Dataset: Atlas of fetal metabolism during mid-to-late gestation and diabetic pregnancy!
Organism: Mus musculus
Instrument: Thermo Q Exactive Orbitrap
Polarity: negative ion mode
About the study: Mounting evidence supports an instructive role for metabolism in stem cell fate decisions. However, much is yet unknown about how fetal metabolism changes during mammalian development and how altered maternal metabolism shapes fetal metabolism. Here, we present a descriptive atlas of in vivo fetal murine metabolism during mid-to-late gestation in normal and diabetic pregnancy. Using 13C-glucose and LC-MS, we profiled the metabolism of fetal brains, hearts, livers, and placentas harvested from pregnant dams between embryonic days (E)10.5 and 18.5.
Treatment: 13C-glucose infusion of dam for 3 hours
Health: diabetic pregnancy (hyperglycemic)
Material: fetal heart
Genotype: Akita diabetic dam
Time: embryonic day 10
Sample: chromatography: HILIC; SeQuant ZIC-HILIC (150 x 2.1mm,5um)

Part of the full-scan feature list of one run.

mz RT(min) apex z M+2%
88.9958 10.53 6.7e4 - -
88.9841 10.53 6.2e4 - -
261.0731 10.53 5.1e4 - -
170.9928 10.53 4.3e4 - -
88.9831 10.53 2.6e4 - -
204.9984 10.53 2.5e4 - -
230.9185 10.53 2.0e4 - -
88.9813 10.53 1.8e4 - -
138.9513 10.53 1.5e4 - -
116.9061 10.53 1.3e4 - -
171.1214 10.53 1.2e4 - -
298.9540 10.59 8.1e4 - -
176.9261 10.59 5.9e4 - -
96.9840 10.59 4.9e4 - -
99.0077 10.59 4.6e4 - -
247.0573 10.59 3.4e4 - -
328.8865 10.59 2.8e4 - -
186.9553 10.59 2.6e4 - -
306.9981 10.59 2.4e4 - -
236.8931 10.59 1.7e4 - -
169.0863 10.59 1.6e4 - -
100.0214 10.59 1.6e4 - -
128.0708 10.59 1.6e4 - -
237.1344 10.59 1.4e4 - -
91.0300 10.59 1.3e4 - -
314.8770 10.65 3.3e5 - -
336.8588 10.65 2.6e5 - -
195.9264 10.65 2.6e5 - -
232.8834 10.65 1.7e5 - -
308.0483 10.65 1.6e5 1 -
218.9049 10.65 1.4e5 - -
236.9379 10.65 1.3e5 - -
254.9040 10.65 1.2e5 - -
176.9163 10.65 1.1e5 - -
98.9632 10.65 1.1e5 - -
330.8420 10.65 9.6e4 - -
254.8944 10.65 9.5e4 - -
97.9583 10.65 9.4e4 - -
238.8917 10.65 8.7e4 - -
406.0149 10.65 8.2e4 - -
314.8645 10.65 7.1e4 - -
330.8514 10.65 6.2e4 - -
314.8865 10.65 6.1e4 - -
352.8331 10.65 5.9e4 - -
79.9559 10.65 5.2e4 - -
134.9151 10.65 4.5e4 - -
427.9960 10.65 3.6e4 - -
218.9132 10.65 3.0e4 - -
412.8526 10.65 2.8e4 - -
358.8400 10.65 2.7e4 - -
217.9088 10.65 2.7e4 - -
196.8853 10.65 2.2e4 - -
113.0598 10.65 1.7e4 - -
196.9406 10.65 1.6e4 - -
142.0864 10.65 1.4e4 - -
281.2490 10.65 1.4e4 - -
96.9705 10.70 1.1e5 - -
96.9492 10.70 1.0e5 - -
336.8686 10.70 1.0e5 - -
152.9168 10.70 8.0e4 - -
136.9391 10.70 7.5e4 - -
131.0340 10.70 6.6e4 - -
232.8745 10.70 5.0e4 - -
296.9219 10.70 4.9e4 - -
218.9440 10.70 3.8e4 - -
374.8994 10.70 3.5e4 - -
136.9517 10.70 3.3e4 - -
238.8789 10.70 3.3e4 - -
260.8734 10.70 2.9e4 - -
175.9366 10.70 2.7e4 - -
434.8366 10.70 2.6e4 - -
254.8567 10.70 2.5e4 - -
96.9646 10.70 2.2e4 - -
180.9421 10.70 2.0e4 - -
120.9368 10.70 1.9e4 - -
374.8534 10.70 1.5e4 - -
256.8999 10.70 1.4e4 - -
74.0235 10.70 1.2e4 - -
216.9185 10.76 2.5e5 - -
482.9616 10.76 1.9e5 1 16
130.0217 10.76 1.6e5 - -
158.9337 10.76 1.1e5 - -
85.0284 10.76 9.4e4 - -
176.0188 10.76 7.5e4 - -
238.9010 10.76 7.2e4 - -
272.9147 10.76 7.2e4 - -
314.8964 10.76 6.8e4 - -
288.9875 10.76 5.5e4 - -
131.0251 10.76 5.5e4 - -
504.9298 10.76 5.3e4 1 -
442.0175 10.76 4.6e4 - -
251.9619 10.76 3.9e4 - -
176.9318 10.76 3.7e4 - -
158.0088 10.76 3.4e4 - -
254.8662 10.76 3.3e4 - -
166.9978 10.76 2.7e4 - -
294.8963 10.76 2.6e4 - -
358.8503 10.76 2.5e4 - -
290.9681 10.76 2.4e4 - -
352.8429 10.76 2.4e4 - -
